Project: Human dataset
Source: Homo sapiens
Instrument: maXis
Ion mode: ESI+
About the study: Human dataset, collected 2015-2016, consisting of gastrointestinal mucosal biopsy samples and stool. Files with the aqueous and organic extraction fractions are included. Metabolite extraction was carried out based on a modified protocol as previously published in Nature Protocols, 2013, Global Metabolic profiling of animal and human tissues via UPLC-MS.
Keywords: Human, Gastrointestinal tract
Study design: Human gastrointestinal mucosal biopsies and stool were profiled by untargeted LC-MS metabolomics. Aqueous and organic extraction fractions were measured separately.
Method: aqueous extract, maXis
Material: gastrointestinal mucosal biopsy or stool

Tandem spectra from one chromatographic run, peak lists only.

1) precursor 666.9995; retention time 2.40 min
269.9288 Th, 3
415.9742 Th, 5
475.9839 Th, 4
477.9843 Th, 5
540.0052 Th, 14
622.0267 Th, 100
623.0345 Th, 15
624.0403 Th, 4

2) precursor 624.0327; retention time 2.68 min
393.9689 Th, 4
475.9922 Th, 4
477.9874 Th, 6
540.0046 Th, 13
558.0150 Th, 4
622.0286 Th, 100

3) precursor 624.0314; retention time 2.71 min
455.9848 Th, 3
477.9871 Th, 5
540.0045 Th, 12
558.0152 Th, 4
622.0286 Th, 100

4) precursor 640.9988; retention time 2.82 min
152.0502 Th, 22
225.0184 Th, 24
254.9184 Th, 23
256.8899 Th, 20
273.0008 Th, 19
278.9379 Th, 23
303.9139 Th, 18
329.8415 Th, 18
330.9507 Th, 29
331.2064 Th, 19
367.2232 Th, 21
384.9621 Th, 21
387.0475 Th, 19
413.1586 Th, 20
415.9714 Th, 18
418.4684 Th, 20
501.7524 Th, 21
519.5348 Th, 20
520.0120 Th, 18
602.0197 Th, 100
603.9420 Th, 21
604.0273 Th, 24

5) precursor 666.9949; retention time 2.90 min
331.0228 Th, 3
477.9857 Th, 3
478.7224 Th, 3
505.3916 Th, 3
540.0095 Th, 10
558.0081 Th, 3
602.0215 Th, 4
608.7432 Th, 3
622.0266 Th, 100
623.0339 Th, 14
624.0330 Th, 4
625.0421 Th, 5

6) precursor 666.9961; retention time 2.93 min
152.0623 Th, 3
228.9804 Th, 4
309.9609 Th, 3
393.9662 Th, 3
396.6797 Th, 4
414.9543 Th, 3
415.9996 Th, 3
455.9833 Th, 6
458.1550 Th, 3
460.0375 Th, 4
476.0000 Th, 3
476.9888 Th, 3
477.9897 Th, 4
518.0191 Th, 3
539.2272 Th, 4
539.9993 Th, 11
542.0408 Th, 4
602.0175 Th, 4
606.7538 Th, 5
622.0258 Th, 100
623.0299 Th, 27
624.0267 Th, 7

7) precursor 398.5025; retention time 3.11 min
113.9628 Th, 40
115.9586 Th, 100
116.9621 Th, 21
126.9703 Th, 13
133.9673 Th, 39
177.9726 Th, 17
201.9998 Th, 16
245.9362 Th, 14
246.9171 Th, 22
247.9317 Th, 15
251.9248 Th, 26
252.9315 Th, 16
254.9258 Th, 17
309.9475 Th, 14
311.9451 Th, 21
316.9373 Th, 18
331.9550 Th, 14
333.9528 Th, 15
351.9573 Th, 13
353.9462 Th, 13
373.9664 Th, 18
374.9463 Th, 14

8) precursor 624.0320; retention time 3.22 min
393.9684 Th, 4
455.9854 Th, 3
477.9876 Th, 5
540.0047 Th, 13
558.0148 Th, 4
622.0286 Th, 100

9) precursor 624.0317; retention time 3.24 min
393.9683 Th, 3
477.9876 Th, 5
540.0043 Th, 13
558.0145 Th, 4
622.0293 Th, 100

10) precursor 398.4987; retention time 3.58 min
113.9614 Th, 13
115.9585 Th, 100
116.9603 Th, 19
133.9700 Th, 28
176.8711 Th, 12
185.9463 Th, 10
194.9792 Th, 12
201.8162 Th, 12
229.9236 Th, 26
243.9448 Th, 14
245.9361 Th, 12
246.9217 Th, 13
269.9374 Th, 14
288.9354 Th, 26
329.9535 Th, 11
331.9590 Th, 12
332.2101 Th, 12
353.9643 Th, 11
373.9603 Th, 22
375.9601 Th, 15
393.9678 Th, 15
395.9655 Th, 12

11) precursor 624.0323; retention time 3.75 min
393.9693 Th, 4
455.9854 Th, 3
475.9915 Th, 3
477.9874 Th, 5
540.0045 Th, 14
558.0145 Th, 4
622.0288 Th, 100

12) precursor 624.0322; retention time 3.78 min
393.9688 Th, 3
477.9889 Th, 5
540.0051 Th, 13
558.0156 Th, 4
622.0290 Th, 100

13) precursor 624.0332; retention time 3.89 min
393.9690 Th, 4
475.9921 Th, 3
477.9887 Th, 4
540.0044 Th, 12
558.0140 Th, 4
622.0284 Th, 100

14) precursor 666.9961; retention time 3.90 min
290.9222 Th, 4
371.2756 Th, 3
393.9725 Th, 7
406.2745 Th, 3
415.9758 Th, 3
416.9585 Th, 4
439.1214 Th, 3
475.9965 Th, 4
515.7538 Th, 4
516.1601 Th, 3
540.0087 Th, 11
541.0105 Th, 3
589.0090 Th, 3
622.0277 Th, 100
623.0292 Th, 29
624.0270 Th, 3

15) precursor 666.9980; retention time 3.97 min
234.1072 Th, 3
344.1926 Th, 3
477.9910 Th, 4
540.0024 Th, 12
558.0173 Th, 3
602.0204 Th, 5
622.0249 Th, 100
622.1069 Th, 7
623.0285 Th, 11
624.0346 Th, 4

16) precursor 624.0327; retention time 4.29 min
475.9917 Th, 3
477.9868 Th, 5
540.0050 Th, 13
558.0163 Th, 4
622.0291 Th, 100

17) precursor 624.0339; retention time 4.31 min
393.9687 Th, 3
475.9910 Th, 3
477.9879 Th, 6
540.0045 Th, 14
558.0134 Th, 4
622.0290 Th, 100

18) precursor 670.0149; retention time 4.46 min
52.8926 Th, 4
93.0090 Th, 6
270.7688 Th, 4
331.2221 Th, 5
339.2177 Th, 4
342.0021 Th, 4
393.0383 Th, 4
475.9931 Th, 4
477.9885 Th, 6
491.7491 Th, 4
538.0374 Th, 4
540.0031 Th, 12
540.9969 Th, 4
582.0305 Th, 4
615.1559 Th, 4
620.9822 Th, 4
622.0264 Th, 100
622.1136 Th, 4
622.1545 Th, 4
623.0281 Th, 26
623.0815 Th, 8
624.0373 Th, 10

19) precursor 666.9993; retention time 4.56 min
477.9818 Th, 3
540.0041 Th, 12
558.0195 Th, 5
602.0133 Th, 3
622.0270 Th, 100
622.0986 Th, 7
623.0310 Th, 13

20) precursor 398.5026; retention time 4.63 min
88.9818 Th, 12
113.9682 Th, 13
115.9588 Th, 100
116.9621 Th, 12
133.9678 Th, 33
210.0338 Th, 12
245.9364 Th, 16
246.9178 Th, 12
247.9324 Th, 16
252.9355 Th, 12
257.1894 Th, 13
271.9407 Th, 12
290.9224 Th, 19
298.9375 Th, 12
315.9478 Th, 12
316.9811 Th, 33
326.9896 Th, 13
355.9534 Th, 15
373.9701 Th, 21
375.9555 Th, 16
393.9701 Th, 27
395.0271 Th, 12

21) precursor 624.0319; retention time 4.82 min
393.9699 Th, 3
477.9876 Th, 5
540.0048 Th, 12
558.0146 Th, 4
622.0288 Th, 100

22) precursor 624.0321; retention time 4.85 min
393.9694 Th, 4
477.9880 Th, 6
540.0052 Th, 13
558.0133 Th, 4
622.0290 Th, 100

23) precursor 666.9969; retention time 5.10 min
186.9534 Th, 3
300.9271 Th, 3
374.9539 Th, 3
378.9328 Th, 3
415.9725 Th, 4
454.7406 Th, 3
478.9574 Th, 3
540.0035 Th, 15
541.0104 Th, 6
622.0270 Th, 100
622.1277 Th, 7
623.0273 Th, 19
624.0311 Th, 5

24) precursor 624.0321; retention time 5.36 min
393.9698 Th, 3
475.9914 Th, 3
477.9870 Th, 5
540.0047 Th, 13
558.0147 Th, 4
622.0283 Th, 100

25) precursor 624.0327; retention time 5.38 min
393.9695 Th, 4
477.9876 Th, 5
540.0051 Th, 11
558.0154 Th, 4
622.0291 Th, 100

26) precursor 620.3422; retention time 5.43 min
125.9898 Th, 5
269.9364 Th, 5
289.9412 Th, 9
290.9246 Th, 6
291.9387 Th, 4
311.9450 Th, 5
329.9550 Th, 4
331.9524 Th, 14
351.9609 Th, 8
353.9534 Th, 7
371.9665 Th, 4
393.9686 Th, 22
395.9648 Th, 6
413.9746 Th, 19
415.9729 Th, 15
455.9858 Th, 16
457.9829 Th, 7
475.9917 Th, 20
477.9880 Th, 30
540.0047 Th, 100
541.0065 Th, 10
558.0148 Th, 35

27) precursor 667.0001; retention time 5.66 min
102.0563 Th, 3
110.0715 Th, 3
120.0782 Th, 5
199.0276 Th, 3
351.9544 Th, 5
415.9661 Th, 4
447.5128 Th, 4
477.9927 Th, 3
540.0001 Th, 10
558.0031 Th, 5
601.6433 Th, 4
622.0267 Th, 100
623.0336 Th, 14
624.0334 Th, 7

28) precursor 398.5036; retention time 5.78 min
113.9676 Th, 23
115.9581 Th, 100
116.9571 Th, 16
126.9546 Th, 28
133.9679 Th, 27
134.9745 Th, 16
152.9534 Th, 22
157.0316 Th, 17
229.9201 Th, 20
245.9422 Th, 17
247.9652 Th, 18
289.9462 Th, 31
295.9637 Th, 17
296.9336 Th, 24
311.9450 Th, 34
316.9766 Th, 28
318.9757 Th, 17
327.9547 Th, 22
331.9727 Th, 21
336.2074 Th, 17
373.9600 Th, 20
393.9659 Th, 17

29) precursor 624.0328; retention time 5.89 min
393.9694 Th, 3
455.9869 Th, 3
475.9921 Th, 4
477.9873 Th, 5
540.0053 Th, 12
558.0156 Th, 4
622.0290 Th, 100

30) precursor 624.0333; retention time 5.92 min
393.9695 Th, 3
455.9848 Th, 3
475.9926 Th, 4
477.9887 Th, 5
540.0055 Th, 13
558.0153 Th, 4
622.0291 Th, 100

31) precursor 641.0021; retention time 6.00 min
169.1302 Th, 14
179.0057 Th, 14
185.0098 Th, 13
187.0622 Th, 14
226.1290 Th, 14
248.9899 Th, 13
255.0803 Th, 15
270.9683 Th, 18
308.0062 Th, 17
308.9872 Th, 14
439.0550 Th, 15
451.7616 Th, 14
455.9803 Th, 16
466.8673 Th, 14
502.0124 Th, 16
517.9897 Th, 19
518.0226 Th, 18
556.8351 Th, 15
562.0089 Th, 19
578.2240 Th, 14
602.0226 Th, 100
603.0229 Th, 21

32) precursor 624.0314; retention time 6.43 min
393.9688 Th, 5
477.9878 Th, 5
540.0049 Th, 12
558.0144 Th, 4
622.0286 Th, 100

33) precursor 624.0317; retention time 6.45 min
477.9880 Th, 5
540.0047 Th, 12
558.0147 Th, 4
622.0291 Th, 100

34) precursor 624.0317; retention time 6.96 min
393.9698 Th, 4
455.9860 Th, 3
475.9919 Th, 3
477.9886 Th, 6
540.0050 Th, 13
558.0148 Th, 4
622.0291 Th, 100

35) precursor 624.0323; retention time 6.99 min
393.9694 Th, 4
475.9935 Th, 3
477.9872 Th, 5
540.0045 Th, 13
558.0156 Th, 5
622.0292 Th, 100

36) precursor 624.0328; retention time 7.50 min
393.9701 Th, 4
477.9897 Th, 6
540.0049 Th, 14
558.0145 Th, 4
622.0292 Th, 100

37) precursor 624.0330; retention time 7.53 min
477.9885 Th, 6
540.0056 Th, 11
558.0150 Th, 4
622.0286 Th, 100

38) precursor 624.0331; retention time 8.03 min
477.9883 Th, 6
540.0045 Th, 14
558.0148 Th, 5
622.0292 Th, 100

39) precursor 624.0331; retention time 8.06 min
393.9703 Th, 4
415.9721 Th, 3
455.9859 Th, 3
475.9929 Th, 3
477.9879 Th, 6
540.0058 Th, 13
558.0147 Th, 4
622.0291 Th, 100

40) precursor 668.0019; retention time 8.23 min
120.0849 Th, 7
183.1464 Th, 7
184.1053 Th, 7
199.1035 Th, 7
212.1856 Th, 7
213.0760 Th, 9
275.1270 Th, 7
331.9498 Th, 11
370.2045 Th, 7
374.6812 Th, 8
389.9629 Th, 7
394.1979 Th, 7
428.2271 Th, 9
455.9882 Th, 7
487.5751 Th, 7
581.3404 Th, 10
602.0211 Th, 10
622.0266 Th, 100
623.0298 Th, 29
624.0217 Th, 9
626.7319 Th, 8
639.4806 Th, 9

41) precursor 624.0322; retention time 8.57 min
477.9878 Th, 5
540.0047 Th, 11
558.0154 Th, 4
622.0283 Th, 100

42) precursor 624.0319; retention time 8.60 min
455.9854 Th, 3
475.9937 Th, 4
477.9885 Th, 7
540.0052 Th, 14
558.0158 Th, 5
622.0292 Th, 100

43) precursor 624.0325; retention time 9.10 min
393.9687 Th, 4
475.9922 Th, 3
477.9879 Th, 5
540.0052 Th, 15
558.0159 Th, 5
622.0289 Th, 100

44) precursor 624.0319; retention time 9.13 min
393.9684 Th, 5
477.9883 Th, 5
540.0049 Th, 14
558.0148 Th, 5
622.0286 Th, 100

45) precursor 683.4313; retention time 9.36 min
93.0493 Th, 10
159.0710 Th, 9
182.8694 Th, 12
188.1050 Th, 12
193.0275 Th, 12
195.0684 Th, 9
226.0843 Th, 11
241.9458 Th, 11
270.1609 Th, 11
289.8488 Th, 10
299.1749 Th, 12
331.1825 Th, 10
339.1556 Th, 10
427.4213 Th, 12
429.5114 Th, 11
457.8451 Th, 11
495.2378 Th, 9
537.4753 Th, 10
602.0193 Th, 10
622.0368 Th, 12
646.2592 Th, 11
683.4288 Th, 100

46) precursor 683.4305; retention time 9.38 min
158.9637 Th, 9
175.0337 Th, 10
202.0849 Th, 8
217.0838 Th, 10
220.1168 Th, 9
264.0988 Th, 10
264.2668 Th, 8
331.9680 Th, 12
337.1599 Th, 8
364.1599 Th, 9
406.1667 Th, 10
407.1929 Th, 8
428.7704 Th, 12
477.3109 Th, 11
507.7147 Th, 8
511.3042 Th, 11
595.5309 Th, 8
622.0359 Th, 20
644.0147 Th, 11
647.6498 Th, 9
674.9756 Th, 9
683.4331 Th, 100

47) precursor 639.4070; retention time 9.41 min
113.9911 Th, 8
158.9556 Th, 6
168.1082 Th, 9
170.9682 Th, 7
174.9837 Th, 6
183.1141 Th, 7
199.0979 Th, 7
242.8123 Th, 6
254.0941 Th, 6
283.1468 Th, 7
301.1275 Th, 6
317.0620 Th, 7
332.8993 Th, 7
337.1342 Th, 7
346.8570 Th, 7
357.7624 Th, 7
359.2188 Th, 6
368.1116 Th, 7
397.2307 Th, 6
444.7674 Th, 7
488.3874 Th, 7
639.4055 Th, 100

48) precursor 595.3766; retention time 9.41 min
156.0768 Th, 11
182.1524 Th, 11
193.0277 Th, 10
235.1366 Th, 10
257.8372 Th, 12
281.1435 Th, 10
286.8347 Th, 11
303.1485 Th, 9
305.8752 Th, 9
317.2191 Th, 11
320.2306 Th, 9
323.9943 Th, 9
347.2198 Th, 9
355.1391 Th, 12
355.2143 Th, 9
421.6791 Th, 11
424.9058 Th, 9
435.4309 Th, 11
472.7185 Th, 10
529.7474 Th, 9
577.1256 Th, 9
595.3789 Th, 100

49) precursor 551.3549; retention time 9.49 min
134.9770 Th, 10
152.0577 Th, 8
180.0206 Th, 9
183.0980 Th, 9
199.0951 Th, 12
223.1351 Th, 8
265.9173 Th, 10
284.9693 Th, 9
285.1237 Th, 12
293.9138 Th, 10
368.9434 Th, 12
376.7965 Th, 8
380.1028 Th, 9
434.7882 Th, 8
435.9661 Th, 10
459.1347 Th, 10
465.2487 Th, 9
493.9867 Th, 15
524.7450 Th, 10
535.7439 Th, 9
548.0475 Th, 9
551.3549 Th, 100

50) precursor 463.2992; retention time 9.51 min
115.9626 Th, 10
140.8923 Th, 8
142.0627 Th, 8
174.8969 Th, 9
199.0900 Th, 9
203.0212 Th, 8
204.9774 Th, 10
212.8695 Th, 11
213.9236 Th, 8
214.8928 Th, 10
230.8917 Th, 10
266.8029 Th, 10
324.7927 Th, 9
339.1739 Th, 8
341.0655 Th, 12
341.7009 Th, 9
345.1931 Th, 9
345.8175 Th, 9
364.9264 Th, 8
377.1946 Th, 9
399.9969 Th, 9
463.2995 Th, 100

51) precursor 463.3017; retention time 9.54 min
75.9382 Th, 11
156.0767 Th, 10
174.9915 Th, 8
189.0221 Th, 7
200.0948 Th, 7
205.9489 Th, 7
229.9774 Th, 8
289.7777 Th, 8
294.3109 Th, 8
301.1460 Th, 10
303.2214 Th, 7
337.1744 Th, 7
345.1967 Th, 7
345.2373 Th, 9
363.8145 Th, 8
364.8655 Th, 9
365.0934 Th, 8
378.1945 Th, 8
391.0587 Th, 8
406.8037 Th, 8
421.3036 Th, 8
463.3020 Th, 100

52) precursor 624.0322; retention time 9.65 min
393.9702 Th, 3
455.9860 Th, 3
477.9878 Th, 5
540.0042 Th, 11
558.0148 Th, 4
622.0283 Th, 100

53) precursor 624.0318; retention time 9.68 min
393.9682 Th, 4
477.9887 Th, 5
540.0045 Th, 12
558.0149 Th, 3
622.0290 Th, 100

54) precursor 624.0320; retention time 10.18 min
393.9703 Th, 4
475.9929 Th, 4
477.9875 Th, 5
540.0050 Th, 13
558.0156 Th, 5
622.0287 Th, 100

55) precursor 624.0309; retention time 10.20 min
393.9694 Th, 3
475.9910 Th, 5
477.9883 Th, 6
540.0045 Th, 14
558.0138 Th, 4
622.0285 Th, 100
624.0319 Th, 3

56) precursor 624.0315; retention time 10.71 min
393.9708 Th, 4
455.9865 Th, 3
475.9927 Th, 4
477.9885 Th, 6
540.0048 Th, 14
558.0150 Th, 5
622.0289 Th, 100

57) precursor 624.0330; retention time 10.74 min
393.9701 Th, 3
455.9860 Th, 3
475.9907 Th, 4
477.9870 Th, 6
540.0049 Th, 14
558.0146 Th, 5
622.0289 Th, 100

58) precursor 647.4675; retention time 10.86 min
61.9753 Th, 9
163.1100 Th, 10
216.1096 Th, 9
253.1223 Th, 9
255.0709 Th, 9
266.1021 Th, 10
300.7896 Th, 9
312.1507 Th, 10
323.9907 Th, 9
337.1707 Th, 9
360.9992 Th, 10
367.6959 Th, 9
413.1588 Th, 10
419.2416 Th, 11
430.2491 Th, 10
474.7692 Th, 10
495.9988 Th, 10
549.6913 Th, 12
571.1387 Th, 9
595.1426 Th, 11
643.9995 Th, 13
647.4692 Th, 100

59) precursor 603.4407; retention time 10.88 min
128.0186 Th, 9
136.0599 Th, 11
152.0564 Th, 8
184.2105 Th, 8
198.0447 Th, 10
209.1304 Th, 9
264.2764 Th, 11
280.9336 Th, 8
285.1841 Th, 12
322.2435 Th, 10
325.2370 Th, 9
327.2132 Th, 9
353.1603 Th, 10
387.7530 Th, 8
399.0751 Th, 10
447.0256 Th, 8
477.7147 Th, 8
491.2249 Th, 8
494.7646 Th, 8
515.6957 Th, 9
545.3101 Th, 10
603.4418 Th, 100

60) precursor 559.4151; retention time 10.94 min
115.9605 Th, 9
125.0426 Th, 12
149.0019 Th, 10
161.0804 Th, 12
163.9031 Th, 10
184.8884 Th, 11
233.8916 Th, 9
243.0571 Th, 9
282.8459 Th, 9
311.7155 Th, 10
328.1797 Th, 9
352.7160 Th, 9
363.7958 Th, 9
375.8673 Th, 9
386.1490 Th, 10
410.1263 Th, 12
448.8979 Th, 12
465.6832 Th, 10
504.6650 Th, 10
508.5840 Th, 12
516.6669 Th, 10
559.4174 Th, 100
